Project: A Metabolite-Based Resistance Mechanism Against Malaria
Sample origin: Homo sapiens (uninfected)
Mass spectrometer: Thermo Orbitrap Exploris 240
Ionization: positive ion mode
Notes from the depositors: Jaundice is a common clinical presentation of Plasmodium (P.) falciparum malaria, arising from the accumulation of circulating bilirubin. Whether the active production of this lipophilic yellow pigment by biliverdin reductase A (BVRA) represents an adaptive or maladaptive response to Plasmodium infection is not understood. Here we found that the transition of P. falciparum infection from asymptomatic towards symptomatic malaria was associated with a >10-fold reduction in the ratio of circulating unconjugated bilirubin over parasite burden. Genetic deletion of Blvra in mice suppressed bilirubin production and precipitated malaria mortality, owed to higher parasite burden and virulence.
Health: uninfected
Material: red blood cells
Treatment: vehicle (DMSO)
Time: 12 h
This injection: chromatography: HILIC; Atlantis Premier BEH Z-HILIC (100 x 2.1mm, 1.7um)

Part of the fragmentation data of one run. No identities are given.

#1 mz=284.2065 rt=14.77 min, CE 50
64.9778 97% | 71.9779 89% | 96.9175 94% | 121.1524 93% | 149.9202 99% | 154.8753 100% | 156.8165 88% | 157.8184 100% | 192.8480 89% | 238.7762 93%

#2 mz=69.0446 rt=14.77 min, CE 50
45.7401 11% | 49.5281 10% | 56.6700 10% | 69.0446 100%

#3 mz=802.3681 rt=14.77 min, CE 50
84.0806 65% | 110.0714 100% | 120.0814 37% | 180.0840 33% | 416.9214 39%

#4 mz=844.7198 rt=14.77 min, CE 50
105.0107 14% | 110.0711 100% | 120.0815 25% | 129.1031 17% | 205.0828 13%

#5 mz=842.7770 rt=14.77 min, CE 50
98.8674 13% | 110.0712 100% | 120.0807 32% | 129.1021 18%

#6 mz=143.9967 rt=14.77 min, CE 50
72.0810 100% | 80.9967 38% | 96.9369 40% | 117.9183 36%

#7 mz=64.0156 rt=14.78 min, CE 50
45.7827 89% | 45.8824 87% | 47.7715 89% | 49.8202 87% | 50.1124 88% | 50.5860 95% | 51.7698 94% | 53.9137 98% | 57.9997 91% | 61.0221 100%

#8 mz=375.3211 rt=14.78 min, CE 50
78.3581 90% | 83.4370 100% | 111.7357 81% | 116.0492 90% | 212.7028 89%

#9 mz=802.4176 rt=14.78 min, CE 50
84.0807 81% | 86.0966 76% | 110.0713 100% | 120.0812 56%

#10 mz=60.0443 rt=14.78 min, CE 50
42.0338 2% | 43.0178 40% | 60.0443 100%

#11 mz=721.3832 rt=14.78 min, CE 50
86.0961 100% | 190.2435 79% | 295.3547 73% | 460.0606 94% | 544.0555 75%

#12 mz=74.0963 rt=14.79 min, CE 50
46.0651 10% | 74.0964 100%

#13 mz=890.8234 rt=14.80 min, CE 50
694.3912 84% | 767.4294 100%

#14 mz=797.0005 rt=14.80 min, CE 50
797.1326 100% | 800.9386 52% | 979.8074 63% | 1121.7687 65% | 1752.1901 61% | 4723.9902 68%

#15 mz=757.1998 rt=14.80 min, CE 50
522.8228 91% | 684.0645 100%

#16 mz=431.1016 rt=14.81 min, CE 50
84.0445 49% | 85.0398 48% | 105.1338 33% | 126.0343 82% | 130.0502 79% | 177.0336 100% | 185.0374 48% | 231.0433 66% | 302.0585 41%

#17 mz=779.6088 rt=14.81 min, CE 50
1030.1151 100% | 1420.8507 97% | 1599.0851 90%

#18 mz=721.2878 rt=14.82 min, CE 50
84.0807 100% | 110.0714 98% | 207.1431 73% | 221.1632 74% | 452.5159 69% | 468.6575 66% | 473.1061 71% | 494.8771 66% | 516.9586 71% | 563.4366 88%

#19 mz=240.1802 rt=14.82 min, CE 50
77.9191 87% | 88.9892 88% | 111.0546 87% | 141.9696 100%

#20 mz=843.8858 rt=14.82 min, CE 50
415.4924 95% | 553.3091 100%

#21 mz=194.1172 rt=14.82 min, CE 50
58.0652 29% | 63.9147 6% | 107.0497 18% | 135.0441 100% | 194.1171 59%

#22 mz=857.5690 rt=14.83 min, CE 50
436.8353 94% | 449.6510 93% | 479.0600 86% | 558.1840 84% | 571.2316 88% | 583.9861 98% | 690.2783 85% | 763.0698 90% | 790.7721 100% | 794.9841 94%

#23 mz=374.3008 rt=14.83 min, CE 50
65.9945 91% | 115.0916 84% | 312.7260 96% | 334.1239 100% | 358.8989 100% | 367.6684 94%

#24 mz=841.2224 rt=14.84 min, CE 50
505.8921 100%

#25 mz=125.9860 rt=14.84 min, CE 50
53.1699 30% | 55.3336 28% | 61.8641 35% | 84.9597 62% | 108.0444 100%

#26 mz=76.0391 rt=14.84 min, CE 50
40.5481 32% | 45.3469 29% | 47.9379 30% | 54.4059 32% | 54.7870 32% | 55.5612 36% | 58.9124 33% | 66.4844 32% | 70.4987 29% | 76.0394 100%

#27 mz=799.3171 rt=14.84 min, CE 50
940.5762 93% | 1904.4884 100%

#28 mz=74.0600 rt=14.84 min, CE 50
46.0651 100% | 74.0603 8%

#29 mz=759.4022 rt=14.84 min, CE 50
551.6495 100%

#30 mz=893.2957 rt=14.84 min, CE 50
565.3288 67% | 887.5319 100%

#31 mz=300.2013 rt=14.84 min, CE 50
50.7095 85% | 60.1845 92% | 98.9449 93% | 101.0078 91% | 107.0074 100%

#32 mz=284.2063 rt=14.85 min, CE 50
67.4978 69% | 94.6833 67% | 165.2173 67% | 228.4166 100%

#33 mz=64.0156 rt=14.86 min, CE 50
46.6583 98% | 61.6634 100%

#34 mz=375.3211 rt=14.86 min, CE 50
124.8714 94% | 224.2304 94% | 224.2592 100% | 251.1016 92%

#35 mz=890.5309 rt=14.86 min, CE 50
654.3688 66% | 767.4493 100% | 884.2355 65%

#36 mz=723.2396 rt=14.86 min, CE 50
84.0809 80% | 86.0962 55% | 110.0712 100% | 156.1430 35% | 178.1808 38% | 260.2634 46% | 273.1917 38% | 412.2071 38%

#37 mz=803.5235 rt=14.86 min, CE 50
129.1009 97% | 348.0977 92% | 472.1436 100% | 617.1086 99%

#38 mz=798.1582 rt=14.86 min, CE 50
84.0807 51% | 110.0714 100% | 120.0802 52% | 129.1031 35% | 172.9123 29% | 427.0215 29% | 687.4031 39%

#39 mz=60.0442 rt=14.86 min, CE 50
42.0338 2% | 43.0178 38% | 60.0443 100%

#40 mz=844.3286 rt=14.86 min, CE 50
925.8956 91% | 3858.8691 100%

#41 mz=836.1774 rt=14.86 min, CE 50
146.0060 92% | 147.3178 79% | 232.5714 89% | 270.6566 100%

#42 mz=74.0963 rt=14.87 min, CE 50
46.0651 10% | 74.0964 100%

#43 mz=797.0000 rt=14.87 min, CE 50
467.2897 100%

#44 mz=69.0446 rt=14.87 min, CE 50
53.2941 11% | 69.0447 100%

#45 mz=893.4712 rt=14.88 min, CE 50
3560.4211 100% | 5447.3521 99%

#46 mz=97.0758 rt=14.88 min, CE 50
97.0392 16% | 97.0761 100%

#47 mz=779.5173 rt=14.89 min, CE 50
1891.7399 100% | 2106.6045 100% | 2191.1680 90% | 3826.6377 96%

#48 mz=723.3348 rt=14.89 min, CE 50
84.0809 100% | 86.0964 61% | 110.0716 97% | 120.0812 41% | 129.1026 40% | 174.1732 47% | 291.2303 35%

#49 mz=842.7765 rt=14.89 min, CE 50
110.0712 100% | 117.9155 12% | 120.0815 21% | 129.1027 33% | 197.2050 12% | 436.4977 14% | 579.2315 16% | 709.0165 14%

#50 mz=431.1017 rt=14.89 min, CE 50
56.2525 55% | 59.8097 47% | 131.8902 47% | 228.4326 100% | 339.2379 49% | 381.8133 52%

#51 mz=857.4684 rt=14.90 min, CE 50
529.2192 100% | 540.7626 98%

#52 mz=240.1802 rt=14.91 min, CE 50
53.0107 65% | 118.5546 71% | 120.5872 100% | 206.9790 71%

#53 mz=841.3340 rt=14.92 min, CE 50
654.3565 100% | 767.4370 83%

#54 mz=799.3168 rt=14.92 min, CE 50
537.2745 100%

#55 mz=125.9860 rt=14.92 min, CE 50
84.9597 93% | 108.0444 100%

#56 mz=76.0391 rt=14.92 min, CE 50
43.0772 53% | 47.1024 55% | 51.1362 53% | 76.0394 100%

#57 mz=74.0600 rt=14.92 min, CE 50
46.0650 100% | 74.0600 9%

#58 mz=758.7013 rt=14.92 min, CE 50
84.0808 62% | 110.0716 100% | 120.0807 31% | 129.1016 46% | 138.8405 27% | 212.8163 29% | 444.3624 26%

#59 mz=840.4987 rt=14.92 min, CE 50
110.0711 100% | 129.1025 32% | 312.9501 14% | 497.4462 16%

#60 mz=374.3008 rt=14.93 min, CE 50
53.8839 98% | 62.0299 100% | 94.7623 94% | 158.3079 96%

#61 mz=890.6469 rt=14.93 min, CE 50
484.2680 45% | 501.7701 46% | 654.3593 100% | 767.4404 76%

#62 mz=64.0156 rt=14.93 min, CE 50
41.3748 100% | 54.5225 99% | 59.8703 93% | 61.5565 82%

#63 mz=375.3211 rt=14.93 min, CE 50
51.6883 81% | 69.1917 95% | 75.3230 83% | 146.7680 100%

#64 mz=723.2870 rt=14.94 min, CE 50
84.0808 43% | 86.0965 50% | 110.0713 100% | 120.0814 43% | 195.9149 28%

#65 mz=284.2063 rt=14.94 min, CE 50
89.4994 77% | 159.6243 82% | 180.5758 77% | 183.3530 82% | 228.4337 100%

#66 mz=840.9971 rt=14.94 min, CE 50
672.2773 63% | 689.6870 57% | 767.4479 100% | 772.4159 82% | 836.5059 76%

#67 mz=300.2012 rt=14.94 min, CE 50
52.3287 91% | 76.2303 100% | 86.6716 90% | 184.2889 99%

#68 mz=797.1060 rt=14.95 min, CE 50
642.1655 100%

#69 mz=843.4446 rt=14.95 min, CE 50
869.4731 90% | 881.2133 93% | 1093.2938 100%

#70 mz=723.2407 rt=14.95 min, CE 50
84.0808 60% | 86.0964 51% | 110.0716 100% | 120.0810 33% | 135.0479 30% | 249.8342 33% | 312.7380 36% | 336.1577 41% | 465.9646 31% | 532.4247 37%

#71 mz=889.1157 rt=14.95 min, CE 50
110.0716 100% | 194.9876 66% | 629.9924 63% | 833.9440 63%

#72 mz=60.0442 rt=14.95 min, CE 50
42.0338 2% | 43.0178 40% | 60.0443 100%

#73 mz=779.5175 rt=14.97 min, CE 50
804.8965 99% | 1173.8569 100%

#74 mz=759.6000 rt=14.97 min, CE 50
526.4703 77% | 721.4761 100%

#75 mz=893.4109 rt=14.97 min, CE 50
444.8911 89% | 514.1263 100%

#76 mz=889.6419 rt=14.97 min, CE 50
110.0715 100% | 474.0622 38% | 621.4623 35% | 818.0803 34%

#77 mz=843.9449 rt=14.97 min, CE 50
768.9199 74% | 843.9518 100%

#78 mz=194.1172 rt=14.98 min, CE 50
58.0651 32% | 107.0492 26% | 135.0439 100% | 194.1167 74%

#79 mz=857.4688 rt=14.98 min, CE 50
497.5425 80% | 593.4146 100%

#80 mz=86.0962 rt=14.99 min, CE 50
86.0965 100%

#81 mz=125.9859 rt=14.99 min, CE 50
42.1887 47% | 57.1327 45% | 84.9596 56% | 108.0447 100%

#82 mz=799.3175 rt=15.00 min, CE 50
799.2038 100% | 2266.3838 98%

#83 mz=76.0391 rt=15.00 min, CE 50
44.5304 46% | 44.6968 48% | 51.8533 46% | 56.9324 53% | 57.5819 57% | 63.9884 54% | 76.0395 100%

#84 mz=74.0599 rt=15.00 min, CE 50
46.0650 100% | 74.0601 6%

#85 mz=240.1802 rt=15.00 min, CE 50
53.5812 100% | 96.6687 97% | 219.1590 92%

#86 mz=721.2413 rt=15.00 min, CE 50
84.0802 75% | 86.0962 86% | 95.1277 67% | 110.0717 100% | 115.9032 65% | 131.9449 58% | 152.0813 63% | 185.0655 67% | 185.7887 65% | 529.6349 66%

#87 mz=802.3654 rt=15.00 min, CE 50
84.0806 98% | 86.0965 45% | 110.0712 100% | 120.0814 64% | 129.1028 54% | 140.0261 42% | 296.6948 42% | 317.0174 40% | 713.4582 35%

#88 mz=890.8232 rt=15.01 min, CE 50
544.8021 50% | 654.3602 100% | 670.2616 46% | 767.4367 65% | 768.4661 58% | 857.9510 51%

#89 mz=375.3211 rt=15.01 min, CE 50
58.3144 79% | 77.3213 81% | 80.9841 81% | 94.4157 83% | 94.6707 75% | 122.6529 95% | 274.3600 100%

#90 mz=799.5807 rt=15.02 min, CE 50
419.7785 97% | 443.5373 90% | 459.2131 95% | 471.5808 89% | 498.2193 97% | 538.0114 88% | 578.3128 93% | 596.3000 89% | 759.4163 86% | 768.4454 100%

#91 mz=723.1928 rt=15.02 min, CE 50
84.0807 73% | 86.0965 62% | 110.0715 100% | 129.1031 31% | 379.7809 26%

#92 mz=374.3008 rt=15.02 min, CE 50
55.7188 65% | 64.6516 74% | 65.5086 74% | 68.5422 80% | 77.3892 100% | 132.1758 83% | 192.0532 83%

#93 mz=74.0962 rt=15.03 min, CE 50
46.0650 10% | 74.0964 100%

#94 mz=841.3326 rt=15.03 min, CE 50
654.3564 74% | 694.4088 65% | 767.4406 86% | 838.0476 100% | 838.8525 62%

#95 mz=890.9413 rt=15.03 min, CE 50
442.2018 78% | 518.0040 70% | 654.3644 100% | 731.9326 86% | 768.4244 85% | 823.7194 87% | 831.7900 92%

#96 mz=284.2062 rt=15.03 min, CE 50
55.6575 95% | 79.6870 78% | 91.7281 77% | 118.9420 85% | 139.1706 75% | 198.9024 87% | 228.4217 100%

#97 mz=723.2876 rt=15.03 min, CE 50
84.0810 100% | 86.0967 60% | 110.0714 91% | 119.9940 34% | 129.1025 44% | 199.9583 29% | 283.1075 27% | 661.1896 29%

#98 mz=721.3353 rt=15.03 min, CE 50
84.0805 100% | 105.5722 78% | 135.3609 79% | 198.9794 84% | 210.4517 88% | 226.5107 82% | 572.1330 74%

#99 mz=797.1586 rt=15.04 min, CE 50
479.2005 100% | 517.7042 90%

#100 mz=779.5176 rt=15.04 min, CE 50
410.1025 85% | 459.1095 73% | 504.3979 72% | 527.9983 80% | 551.0424 100% | 650.9872 77% | 665.0443 71% | 750.2150 80% | 760.5592 74% | 775.9274 70%
